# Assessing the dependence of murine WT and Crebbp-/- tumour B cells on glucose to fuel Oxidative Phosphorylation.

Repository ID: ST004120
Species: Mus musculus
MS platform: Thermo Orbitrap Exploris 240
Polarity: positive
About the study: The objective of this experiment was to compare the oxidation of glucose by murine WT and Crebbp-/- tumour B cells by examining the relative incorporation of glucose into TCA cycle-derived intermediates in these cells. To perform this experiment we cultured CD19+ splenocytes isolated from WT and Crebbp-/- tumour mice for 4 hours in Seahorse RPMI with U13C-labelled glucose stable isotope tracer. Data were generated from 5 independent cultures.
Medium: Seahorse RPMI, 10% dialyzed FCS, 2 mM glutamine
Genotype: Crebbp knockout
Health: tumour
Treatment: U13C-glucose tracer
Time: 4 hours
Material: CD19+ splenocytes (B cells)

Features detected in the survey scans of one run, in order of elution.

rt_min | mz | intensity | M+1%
18.83 | 90.091 | 3.3e5 | -
18.90 | 104.071 | 6.5e5 | -
18.92 | 100.074 | 5.8e4 | -
18.95 | 100.078 | 6.3e4 | -
18.97 | 280.121 | 1.9e5 | -
19.00 | 97.991 | 2.1e5 | -
19.00 | 123.040 | 1.8e5 | -
19.05 | 356.006 | 8.0e4 | -
19.08 | 212.088 | 4.1e5 | -
19.10 | 194.085 | 1.1e6 | -
19.10 | 212.090 | 4.3e5 | -
19.10 | 252.049 | 8.7e4 | -
19.12 | 212.099 | 8.7e5 | -
19.12 | 212.103 | 4.7e5 | -
19.12 | 406.189 | 4.1e5 | 32
19.12 | 656.253 | 1.6e5 | -
19.12 | 290.035 | 1.6e5 | -
19.12 | 212.105 | 1.5e5 | -
19.12 | 315.159 | 1.3e5 | -
19.12 | 343.164 | 8.6e4 | -
19.12 | 271.227 | 7.1e4 | -
19.12 | 257.153 | 6.3e4 | -
19.13 | 128.082 | 1.5e5 | -
19.13 | 397.184 | 1.2e5 | 48
19.13 | 251.054 | 9.1e4 | -
19.13 | 264.159 | 6.1e4 | -
19.13 | 234.918 | 5.4e4 | -
19.15 | 222.113 | 1.7e5 | -
19.15 | 511.733 | 1.6e5 | 47
19.15 | 168.946 | 5.3e4 | -
19.16 | 231.134 | 1.0e5 | -
19.16 | 198.124 | 8.9e4 | -
19.16 | 340.123 | 7.1e4 | -
19.16 | 323.175 | 6.4e4 | -
19.18 | 250.051 | 1.0e6 | -
19.18 | 194.118 | 8.8e5 | -
19.18 | 212.102 | 4.4e5 | -
19.18 | 236.073 | 3.0e5 | 16
19.18 | 461.139 | 1.5e5 | -
19.18 | 502.728 | 8.9e4 | -
